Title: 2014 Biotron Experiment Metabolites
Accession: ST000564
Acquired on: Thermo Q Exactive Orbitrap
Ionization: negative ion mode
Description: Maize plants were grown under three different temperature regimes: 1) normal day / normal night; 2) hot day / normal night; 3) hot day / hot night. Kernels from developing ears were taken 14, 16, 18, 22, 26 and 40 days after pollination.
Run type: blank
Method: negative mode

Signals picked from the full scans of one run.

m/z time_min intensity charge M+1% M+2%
190.9914 9.16 3.1e4 - - -
302.8987 9.16 2.3e4 - - -
185.0817 9.16 1.8e4 - - -
219.8924 9.16 1.6e4 - - -
92.9276 9.17 2.0e4 - - -
384.8613 9.17 1.9e4 - - -
140.9861 9.18 4.2e4 - - -
314.8738 9.18 1.9e4 - - -
488.8928 9.18 1.9e4 - - -
388.9686 9.20 1.8e4 - - -
149.0241 9.21 3.4e4 - - -
90.9853 9.22 1.6e4 - - -
78.9584 9.24 2.7e4 - - -
514.8927 9.25 4.0e4 - - -
266.8476 9.25 2.0e4 - - -
302.8988 9.25 1.9e4 - - -
259.9087 9.25 1.8e4 - - -
508.8754 9.26 2.1e4 - - -
72.9924 9.26 2.0e4 - - -
143.0348 9.27 1.8e4 - - -
118.9267 9.27 5.2e4 - - -
125.0242 9.27 1.9e4 - - -
414.8897 9.27 1.8e4 - - -
372.9016 9.28 6.2e4 - - -
222.9153 9.28 1.6e4 - - -
100.0037 9.29 4.7e4 - - -
256.9369 9.29 1.7e4 - - -
248.8997 9.30 1.8e4 - - -
446.9056 9.31 7.7e4 - - -
140.9861 9.32 4.2e4 - - -
112.0039 9.32 3.1e4 - - -
190.9913 9.32 2.2e4 - - -
96.9597 9.32 1.5e5 - - -
89.0239 9.32 1.1e5 - - -
345.0543 9.32 3.5e4 - - -
308.9158 9.32 2.4e4 - - -
123.0087 9.32 2.0e4 - - -
141.0304 9.33 1.9e4 - - -
143.0712 9.33 1.7e4 - - -
75.0080 9.33 7.2e4 - - -
271.0497 9.33 3.2e4 - - -
78.9584 9.33 2.6e4 - - -
243.1231 9.33 1.8e4 - - -
277.0662 9.34 9.5e4 1 14 -
112.0403 9.34 2.0e4 - - -
99.9253 9.34 1.8e4 - - -
264.8813 9.34 1.8e4 - - -
151.0124 9.34 1.7e4 - - -
339.0365 9.35 2.1e4 - - -
191.9284 9.35 1.6e4 - - -
390.9008 9.35 2.1e4 - - -
300.9022 9.36 6.2e4 - - -
112.9542 9.36 2.7e4 - - -
130.9836 9.37 2.0e4 - - -
118.9267 9.37 5.4e4 - - -
165.0192 9.37 2.8e4 - - -
139.0035 9.39 1.7e4 - - -
75.0080 9.39 7.6e4 - - -
140.9861 9.40 3.4e4 - - -
266.8474 9.40 1.9e4 - - -
155.9775 9.40 1.7e4 - - -
226.9658 9.41 6.3e4 - - -
128.0100 9.41 5.4e4 - - -
213.0740 9.41 3.6e4 - - -
171.9408 9.41 2.2e4 - - -
149.0241 9.41 1.9e4 - - -
168.9055 9.41 1.8e4 - - -
145.0870 9.42 1.3e5 1 9 -
187.9415 9.43 2.3e4 - - -
336.8560 9.43 1.7e4 - - -
368.8892 9.43 4.1e4 - - -
78.9584 9.43 2.8e4 - - -
297.9001 9.43 1.8e4 - - -
314.9237 9.43 1.7e4 - - -
114.9897 9.44 9.8e4 - - -
112.9723 9.44 4.7e4 - - -
145.9306 9.44 8.7e4 - - -
75.0080 9.44 8.0e4 - - -
96.9597 9.45 1.6e5 - - -
144.9234 9.45 1.2e5 - - -
89.0240 9.45 1.2e5 - - -
93.0075 9.45 1.0e5 - - -
112.9822 9.45 7.0e4 - - -
92.9744 9.45 1.8e4 - - -
322.8867 9.45 1.7e4 - - -
130.9656 9.46 2.0e4 - - -
191.9284 9.46 1.6e4 - - -
588.8964 9.47 1.8e4 - - -
225.0615 9.47 1.8e4 - - -
140.9861 9.47 4.1e4 - - -
180.9888 9.48 1.1e5 - - -
307.8555 9.48 1.8e4 - - -
118.9267 9.48 5.1e4 - - -
245.9885 9.48 2.1e4 - - -
113.0166 9.49 2.8e4 - - -
197.0290 9.49 2.0e4 - - -
143.0350 9.49 1.8e4 - - -
199.0971 9.49 4.4e4 - - -
130.9925 9.50 1.7e4 - - -
137.0061 9.51 1.6e4 - - -
